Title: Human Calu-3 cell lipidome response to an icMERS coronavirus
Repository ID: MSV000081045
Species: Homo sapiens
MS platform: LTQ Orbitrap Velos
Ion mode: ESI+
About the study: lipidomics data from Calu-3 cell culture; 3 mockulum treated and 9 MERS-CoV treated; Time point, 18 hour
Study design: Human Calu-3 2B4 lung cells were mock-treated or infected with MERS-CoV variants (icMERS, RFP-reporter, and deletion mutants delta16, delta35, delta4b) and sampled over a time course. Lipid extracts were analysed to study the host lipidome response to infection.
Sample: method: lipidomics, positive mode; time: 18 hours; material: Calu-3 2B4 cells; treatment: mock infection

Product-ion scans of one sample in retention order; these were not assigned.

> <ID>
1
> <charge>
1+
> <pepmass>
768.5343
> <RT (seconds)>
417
#mass/charge;Intensity
670.473;1.000
465.236;0.918
485.201;0.439
331.978;0.330
457.971;0.310
446.015;0.283
298.856;0.266
146.974;0.259
397.784;0.256
188.178;0.256
189.221;0.250
564.929;0.245
158.903;0.244
101.021;0.203
$$$$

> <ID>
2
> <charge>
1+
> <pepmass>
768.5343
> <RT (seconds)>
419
#mass/charge;Intensity
670.591;1.000
393.391;0.686
627.656;0.367
751.600;0.301
737.960;0.267
683.344;0.238
465.324;0.235
485.387;0.196
392.372;0.193
755.603;0.162
463.319;0.158
724.408;0.137
708.127;0.137
725.220;0.137
709.283;0.120
667.938;0.111
710.742;0.108
660.719;0.104
505.082;0.100
750.699;0.099
698.047;0.099
376.263;0.097
672.732;0.096
690.494;0.087
562.906;0.085
692.159;0.082
750.011;0.077
696.554;0.077
681.477;0.069
397.021;0.068
736.444;0.067
680.543;0.064
733.359;0.061
574.232;0.061
480.437;0.060
577.726;0.058
$$$$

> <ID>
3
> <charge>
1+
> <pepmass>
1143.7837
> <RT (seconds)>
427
#mass/charge;Intensity
1125.975;1.000
1096.606;0.714
1115.918;0.672
1109.560;0.632
1113.959;0.585
1058.543;0.514
1101.152;0.408
981.456;0.387
859.043;0.342
354.088;0.338
1042.824;0.281
781.929;0.273
1039.806;0.258
386.156;0.233
1057.498;0.209
811.442;0.177
1056.813;0.158
988.384;0.155
996.623;0.146
1004.631;0.144
829.112;0.133
531.423;0.130
736.183;0.130
1005.479;0.126
1045.361;0.119
433.254;0.104
1003.924;0.102
1084.448;0.096
1081.344;0.093
1062.568;0.087
795.652;0.085
1072.351;0.069
794.151;0.048
$$$$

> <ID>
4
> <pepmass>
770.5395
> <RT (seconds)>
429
#mass/charge;Intensity
770.546;1.000
752.598;0.228
395.281;0.227
712.427;0.137
394.289;0.111
753.524;0.105
563.672;0.104
726.432;0.097
710.962;0.080
466.245;0.076
485.320;0.072
377.305;0.060
710.242;0.055
739.562;0.054
713.554;0.050
683.540;0.050
758.126;0.046
711.717;0.042
727.183;0.038
640.409;0.035
682.354;0.035
490.169;0.035
599.263;0.034
723.201;0.033
234.273;0.032
376.414;0.032
484.164;0.030
741.638;0.029
680.535;0.029
695.423;0.029
381.049;0.029
735.199;0.028
465.318;0.028
637.253;0.028
719.477;0.028
670.014;0.028
$$$$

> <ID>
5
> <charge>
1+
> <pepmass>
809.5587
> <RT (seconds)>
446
#mass/charge;Intensity
434.208;1.000
723.765;0.373
433.225;0.350
791.267;0.320
207.966;0.310
798.118;0.273
376.347;0.237
749.104;0.200
603.656;0.166
372.220;0.163
725.609;0.156
712.808;0.156
751.833;0.153
792.128;0.138
610.743;0.135
773.195;0.134
750.293;0.133
683.230;0.122
792.993;0.117
721.360;0.116
766.128;0.108
625.806;0.098
565.268;0.096
724.899;0.091
748.387;0.089
635.412;0.088
783.608;0.088
747.051;0.083
752.613;0.082
787.221;0.081
736.779;0.081
339.318;0.080
665.167;0.079
733.728;0.078
800.972;0.078
607.279;0.073
$$$$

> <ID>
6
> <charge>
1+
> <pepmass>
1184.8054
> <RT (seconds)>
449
#mass/charge;Intensity
1167.173;1.000
1099.785;0.909
1097.773;0.763
1083.518;0.474
1110.842;0.464
1088.011;0.435
1141.751;0.429
1176.845;0.371
818.368;0.314
1143.754;0.262
986.768;0.259
829.552;0.245
937.234;0.230
737.912;0.228
660.543;0.186
1118.437;0.184
1022.538;0.182
921.042;0.139
1098.539;0.132
1126.427;0.103
541.950;0.097
682.027;0.082
677.605;0.075
409.189;0.069
698.374;0.067
1063.341;0.058
565.370;0.047
835.949;0.039
$$$$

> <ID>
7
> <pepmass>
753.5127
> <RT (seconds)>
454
#mass/charge;Intensity
377.261;1.000
376.258;0.620
378.264;0.559
218.750;0.030
472.091;0.026
242.111;0.025
750.774;0.025
459.866;0.025
416.374;0.024
667.704;0.022
$$$$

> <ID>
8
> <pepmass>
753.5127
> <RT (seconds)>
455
#mass/charge;Intensity
377.268;1.000
378.261;0.608
376.269;0.594
$$$$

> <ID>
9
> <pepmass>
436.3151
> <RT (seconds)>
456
#mass/charge;Intensity
377.331;1.000
378.338;0.257
418.286;0.250
376.288;0.247
419.331;0.144
400.251;0.055
373.106;0.049
351.067;0.047
324.856;0.046
323.119;0.045
380.287;0.036
277.336;0.032
404.283;0.029
337.289;0.028
352.064;0.028
405.174;0.026
338.394;0.025
417.446;0.024
362.263;0.023
349.206;0.020
232.957;0.020
$$$$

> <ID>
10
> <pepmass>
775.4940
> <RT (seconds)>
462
#mass/charge;Intensity
399.243;1.000
398.240;0.613
400.245;0.554
$$$$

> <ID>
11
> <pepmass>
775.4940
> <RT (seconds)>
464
#mass/charge;Intensity
399.249;1.000
398.266;0.580
400.259;0.571
$$$$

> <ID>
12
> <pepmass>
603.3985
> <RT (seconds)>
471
#mass/charge;Intensity
95.085;1.000
109.100;0.860
171.137;0.818
391.162;0.620
306.701;0.577
121.099;0.573
93.071;0.571
251.127;0.566
188.090;0.550
415.820;0.549
360.984;0.539
368.985;0.528
228.232;0.521
447.972;0.513
476.492;0.510
96.859;0.483
577.677;0.464
241.950;0.439
$$$$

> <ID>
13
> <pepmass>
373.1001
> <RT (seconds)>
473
#mass/charge;Intensity
246.959;1.000
313.194;0.750
$$$$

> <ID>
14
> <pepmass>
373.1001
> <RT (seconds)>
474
#mass/charge;Intensity
355.293;1.000
356.307;0.436
327.261;0.241
329.351;0.218
288.106;0.197
313.278;0.150
297.230;0.142
345.380;0.115
354.391;0.112
315.196;0.107
310.317;0.106
328.116;0.105
299.216;0.096
283.260;0.091
183.067;0.083
289.019;0.077
337.286;0.073
272.264;0.072
247.265;0.067
331.288;0.067
357.241;0.063
303.303;0.059
189.155;0.057
260.305;0.056
241.281;0.056
271.279;0.053
141.052;0.052
293.267;0.046
225.106;0.042
255.224;0.038
195.173;0.037
319.011;0.035
317.299;0.035
169.156;0.033
227.213;0.032
314.046;0.032
$$$$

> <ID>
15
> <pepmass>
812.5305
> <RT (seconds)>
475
#mass/charge;Intensity
627.580;1.000
725.590;0.168
207.888;0.163
605.667;0.130
714.648;0.054
715.686;0.039
437.297;0.030
341.339;0.021
726.881;0.020
$$$$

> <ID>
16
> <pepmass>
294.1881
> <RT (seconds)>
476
#mass/charge;Intensity
277.176;1.000
209.100;0.261
210.078;0.233
276.201;0.233
275.196;0.109
170.130;0.085
259.229;0.068
219.078;0.024
211.136;0.023
241.194;0.023
182.106;0.023
$$$$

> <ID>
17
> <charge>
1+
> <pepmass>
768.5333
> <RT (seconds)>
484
#mass/charge;Intensity
751.583;1.000
376.359;0.752
393.267;0.393
684.037;0.200
747.493;0.120
670.525;0.101
746.386;0.063
639.060;0.056
749.414;0.055
505.226;0.052
352.335;0.045
709.040;0.041
530.203;0.038
503.437;0.034
353.279;0.028
504.437;0.024
610.453;0.020
557.154;0.020
$$$$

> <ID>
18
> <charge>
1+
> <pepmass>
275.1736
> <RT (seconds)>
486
#mass/charge;Intensity
219.070;1.000
257.132;0.241
247.124;0.116
218.047;0.078
215.123;0.067
149.056;0.056
233.102;0.044
231.157;0.041
229.141;0.041
153.073;0.040
258.127;0.025
$$$$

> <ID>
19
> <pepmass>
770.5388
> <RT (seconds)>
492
#mass/charge;Intensity
752.409;1.000
753.670;0.717
629.642;0.546
735.628;0.521
685.117;0.460
485.347;0.405
672.626;0.377
710.360;0.352
444.815;0.342
465.260;0.342
711.189;0.329
699.674;0.323
713.505;0.314
466.440;0.299
744.371;0.295
585.682;0.276
575.349;0.263
683.788;0.244
596.346;0.230
721.952;0.223
525.392;0.218
651.947;0.216
377.363;0.212
617.780;0.204
705.044;0.202
694.134;0.193
395.360;0.188
511.510;0.186
740.208;0.177
726.265;0.174
531.372;0.172
376.334;0.171
563.720;0.169
686.188;0.155
621.618;0.148
504.439;0.139
$$$$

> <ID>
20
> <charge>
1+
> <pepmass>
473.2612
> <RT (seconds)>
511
#mass/charge;Intensity
374.368;1.000
455.229;0.504
456.166;0.282
417.033;0.252
464.683;0.210
413.082;0.206
415.466;0.181
429.248;0.137
371.317;0.119
454.398;0.105
391.225;0.100
437.453;0.097
441.357;0.094
355.362;0.076
357.231;0.075
375.207;0.073
376.341;0.070
388.262;0.066
430.998;0.064
195.101;0.061
399.381;0.060
103.050;0.060
146.113;0.058
326.256;0.056
361.361;0.054
341.337;0.053
377.329;0.052
427.334;0.051
446.939;0.048
465.327;0.048
457.732;0.047
368.397;0.045
409.467;0.045
379.425;0.045
401.202;0.043
360.305;0.042
$$$$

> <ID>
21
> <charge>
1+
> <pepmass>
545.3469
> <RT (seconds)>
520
#mass/charge;Intensity
485.378;1.000
487.316;0.587
376.280;0.491
413.241;0.449
471.467;0.329
527.311;0.324
469.467;0.264
528.413;0.206
371.215;0.185
502.445;0.166
509.184;0.156
390.258;0.148
513.239;0.141
411.332;0.135
529.163;0.133
457.459;0.126
526.497;0.124
442.735;0.121
501.690;0.117
327.167;0.113
439.047;0.109
433.295;0.108
460.163;0.106
255.055;0.105
444.369;0.103
494.344;0.099
463.238;0.095
536.864;0.092
499.760;0.089
420.356;0.088
429.367;0.086
353.396;0.085
481.458;0.082
355.246;0.078
510.262;0.072
377.236;0.068
$$$$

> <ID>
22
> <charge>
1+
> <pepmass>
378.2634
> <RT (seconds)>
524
#mass/charge;Intensity
360.319;1.000
295.313;0.626
294.178;0.379
359.284;0.267
304.302;0.258
303.223;0.213
320.254;0.132
321.165;0.106
293.241;0.094
332.158;0.093
276.312;0.074
318.329;0.074
361.422;0.061
210.149;0.054
236.114;0.052
211.157;0.052
222.252;0.052
252.306;0.045
$$$$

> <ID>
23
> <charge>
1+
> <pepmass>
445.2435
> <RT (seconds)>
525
#mass/charge;Intensity
429.132;1.000
427.284;0.354
436.834;0.160
428.233;0.130
389.065;0.111
409.477;0.093
385.381;0.093
387.251;0.092
123.098;0.071
341.121;0.066
197.175;0.062
400.726;0.061
359.745;0.060
437.489;0.057
311.109;0.055
305.338;0.055
361.213;0.054
402.745;0.053
413.438;0.051
253.261;0.045
348.203;0.043
404.319;0.042
410.356;0.042
403.457;0.037
343.347;0.030
151.084;0.029
347.128;0.028
278.226;0.028
173.166;0.027
255.159;0.027
307.311;0.026
293.268;0.025
323.351;0.025
225.072;0.025
399.472;0.025
422.315;0.023
$$$$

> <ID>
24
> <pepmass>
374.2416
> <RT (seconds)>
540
#mass/charge;Intensity
319.128;1.000
356.160;0.077
357.208;0.059
263.108;0.051
$$$$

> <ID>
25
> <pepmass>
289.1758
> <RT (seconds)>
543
#mass/charge;Intensity
271.151;1.000
106.041;0.346
243.234;0.184
229.184;0.182
149.038;0.178
261.218;0.165
233.218;0.110
272.232;0.091
205.172;0.081
247.165;0.077
107.127;0.077
231.229;0.076
217.154;0.076
253.281;0.062
170.980;0.061
219.193;0.058
167.091;0.056
191.167;0.050
151.088;0.046
245.218;0.045
83.005;0.035
165.028;0.035
187.242;0.034
213.173;0.034
189.143;0.033
258.272;0.032
114.092;0.027
123.042;0.026
225.134;0.025
137.085;0.023
207.066;0.021
$$$$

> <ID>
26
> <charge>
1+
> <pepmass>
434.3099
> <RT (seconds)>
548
#mass/charge;Intensity
376.238;1.000
416.308;0.981
398.374;0.156
417.362;0.151
323.014;0.141
389.332;0.125
375.197;0.116
324.894;0.108
377.166;0.103
378.215;0.095
415.486;0.092
373.905;0.092
388.322;0.084
321.048;0.081
349.152;0.079
322.181;0.079
425.159;0.074
392.458;0.073
358.245;0.055
149.118;0.050
390.162;0.048
386.203;0.043
177.099;0.041
397.241;0.040
100.077;0.039
279.196;0.038
323.942;0.037
350.304;0.035
210.938;0.035
354.014;0.034
162.972;0.032
336.277;0.031
334.254;0.031
332.308;0.029
233.990;0.028
419.657;0.027
$$$$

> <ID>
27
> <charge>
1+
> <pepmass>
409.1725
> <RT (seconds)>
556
#mass/charge;Intensity
394.285;1.000
392.299;0.497
391.267;0.496
336.283;0.164
349.266;0.126
393.443;0.112
327.219;0.095
351.231;0.082
390.335;0.081
335.177;0.074
205.062;0.068
373.271;0.062
140.053;0.057
321.085;0.056
309.253;0.051
255.117;0.051
374.426;0.046
308.167;0.043
307.230;0.042
352.218;0.039
310.128;0.038
277.132;0.037
377.373;0.037
237.149;0.037
363.305;0.036
365.216;0.035
395.003;0.034
372.304;0.033
348.412;0.030
326.390;0.028
155.070;0.028
352.984;0.024
235.258;0.024
291.139;0.024
279.191;0.023
171.079;0.022
$$$$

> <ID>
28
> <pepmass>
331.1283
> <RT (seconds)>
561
#mass/charge;Intensity
275.038;1.000
174.965;0.605
231.007;0.330
313.134;0.222
83.004;0.087
227.056;0.084
180.968;0.074
253.002;0.063
271.236;0.059
285.254;0.045
101.084;0.044
255.039;0.036
314.198;0.036
257.171;0.031
209.084;0.031
301.217;0.030
273.075;0.029
149.064;0.027
295.314;0.024
247.099;0.022
$$$$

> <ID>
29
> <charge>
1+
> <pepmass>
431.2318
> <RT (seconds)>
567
#mass/charge;Intensity
320.941;1.000
318.969;0.567
208.959;0.151
343.055;0.132
322.022;0.111
413.429;0.077
320.184;0.066
375.386;0.064
210.925;0.049
341.977;0.038
387.347;0.032
341.122;0.031
344.205;0.027
404.264;0.024
249.126;0.021
275.207;0.021
$$$$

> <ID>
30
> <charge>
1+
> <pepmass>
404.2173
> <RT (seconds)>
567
#mass/charge;Intensity
376.258;1.000
292.201;0.278
320.195;0.136
302.187;0.104
386.277;0.077
347.073;0.057
320.165;0.054
178.084;0.041
168.792;0.040
$$$$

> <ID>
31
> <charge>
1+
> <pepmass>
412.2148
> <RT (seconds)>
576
#mass/charge;Intensity
394.325;1.000
395.309;0.702
351.262;0.346
354.258;0.222
377.299;0.170
338.193;0.163
352.295;0.155
313.335;0.153
353.227;0.138
356.250;0.126
327.007;0.124
376.382;0.121
328.263;0.119
267.094;0.118
329.225;0.116
379.301;0.113
366.339;0.104
310.189;0.102
301.172;0.101
337.264;0.085
140.025;0.081
280.146;0.077
245.069;0.074
367.403;0.073
211.111;0.070
297.175;0.067
243.211;0.066
311.178;0.063
381.316;0.062
226.122;0.061
339.101;0.059
145.072;0.057
292.272;0.057
254.310;0.052
252.204;0.052
359.253;0.051
$$$$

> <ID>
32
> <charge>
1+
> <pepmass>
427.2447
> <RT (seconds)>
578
#mass/charge;Intensity
410.290;1.000
269.257;0.632
409.306;0.327
129.125;0.150
287.271;0.126
315.380;0.121
367.412;0.094
305.261;0.090
353.268;0.073
110.993;0.070
185.029;0.068
369.452;0.045
383.050;0.044
368.453;0.043
255.206;0.039
339.326;0.037
295.343;0.036
391.407;0.035
335.368;0.033
294.186;0.033
418.749;0.032
372.305;0.030
283.213;0.030
137.014;0.028
307.323;0.028
195.112;0.026
253.206;0.026
337.347;0.026
203.132;0.024
400.661;0.023
169.131;0.023
311.331;0.023
341.270;0.022
371.297;0.022
381.388;0.020
235.091;0.020
$$$$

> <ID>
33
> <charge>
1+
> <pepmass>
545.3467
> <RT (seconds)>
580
#mass/charge;Intensity
485.363;1.000
527.577;0.844
528.405;0.463
487.400;0.400
469.359;0.297
413.307;0.284
486.570;0.193
510.243;0.179
511.309;0.166
471.753;0.153
241.138;0.138
349.185;0.127
447.286;0.126
454.780;0.121
457.409;0.112
445.371;0.106
513.390;0.099
283.191;0.095
512.463;0.085
404.251;0.082
429.118;0.081
514.185;0.080
427.490;0.076
483.073;0.075
460.712;0.074
386.323;0.073
482.136;0.072
265.238;0.072
313.293;0.072
409.262;0.070
501.184;0.069
446.359;0.068
391.986;0.067
183.210;0.065
195.114;0.065
415.180;0.065
$$$$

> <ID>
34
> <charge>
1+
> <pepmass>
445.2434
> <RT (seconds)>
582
#mass/charge;Intensity
429.145;1.000
427.122;0.204
436.842;0.114
428.490;0.099
341.114;0.094
387.096;0.081
277.190;0.068
343.169;0.050
401.029;0.045
360.297;0.043
325.242;0.041
403.158;0.041
410.440;0.040
359.090;0.037
361.082;0.034
402.377;0.033
196.994;0.032
368.652;0.030
425.475;0.028
381.064;0.028
311.319;0.027
194.024;0.026
346.296;0.025
357.319;0.025
370.355;0.025
317.212;0.025
298.248;0.025
335.321;0.023
413.315;0.023
326.829;0.021
$$$$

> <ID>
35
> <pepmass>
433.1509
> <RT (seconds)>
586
#mass/charge;Intensity
377.106;1.000
320.997;0.392
279.053;0.317
244.969;0.151
335.164;0.135
215.080;0.118
222.992;0.117
388.221;0.066
415.294;0.040
271.250;0.038
376.199;0.037
159.074;0.034
226.942;0.029
387.193;0.029
$$$$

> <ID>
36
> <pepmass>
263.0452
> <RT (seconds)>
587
#mass/charge;Intensity
245.160;1.000
141.021;0.853
244.226;0.193
148.993;0.178
217.133;0.160
207.158;0.146
216.152;0.095
205.118;0.087
163.105;0.071
235.188;0.069
123.108;0.064
189.132;0.055
121.102;0.051
203.124;0.051
221.124;0.047
179.051;0.046
113.033;0.046
193.100;0.045
233.137;0.045
219.194;0.045
227.149;0.043
161.122;0.042
135.077;0.041
151.070;0.038
95.042;0.034
165.045;0.034
175.173;0.032
105.065;0.032
246.108;0.031
137.088;0.029
177.145;0.027
204.144;0.026
99.072;0.025
191.167;0.023
195.143;0.020
$$$$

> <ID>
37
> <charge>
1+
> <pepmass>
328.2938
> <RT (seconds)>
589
#mass/charge;Intensity
149.059;1.000
150.063;0.928
250.094;0.789
105.033;0.418
249.091;0.380
206.089;0.190
106.036;0.188
205.086;0.186
171.042;0.152
226.884;0.110
121.028;0.101
172.047;0.098
310.276;0.096
310.151;0.085
91.054;0.071
251.098;0.070
184.887;0.066
98.984;0.064
137.072;0.047
119.965;0.046
212.874;0.044
$$$$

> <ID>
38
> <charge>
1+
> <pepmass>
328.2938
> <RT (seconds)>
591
#mass/charge;Intensity
310.269;1.000
149.010;0.911
149.977;0.850
311.211;0.571
253.039;0.395
250.130;0.340
206.163;0.340
251.091;0.215
251.991;0.189
105.088;0.178
283.289;0.171
292.330;0.169
205.110;0.167
268.287;0.135
297.232;0.128
293.221;0.110
249.099;0.099
208.121;0.091
207.047;0.088
150.812;0.085
106.043;0.080
286.123;0.080
255.295;0.076
267.124;0.075
201.125;0.075
174.975;0.065
176.983;0.061
211.154;0.059
301.294;0.050
170.114;0.047
209.209;0.047
254.228;0.045
168.206;0.044
243.102;0.044
241.257;0.042
185.043;0.039
$$$$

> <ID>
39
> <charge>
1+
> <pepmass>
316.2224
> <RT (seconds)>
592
#mass/charge;Intensity
298.202;1.000
316.220;0.581
299.107;0.203
280.320;0.140
246.160;0.124
149.040;0.044
281.182;0.041
274.865;0.038
260.122;0.036
258.151;0.033
288.225;0.032
270.213;0.030
188.162;0.028
284.246;0.026
274.230;0.023
257.088;0.023
264.805;0.022
187.131;0.022
$$$$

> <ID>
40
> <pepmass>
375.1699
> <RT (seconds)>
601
#mass/charge;Intensity
319.108;1.000
375.171;0.917
263.046;0.243
$$$$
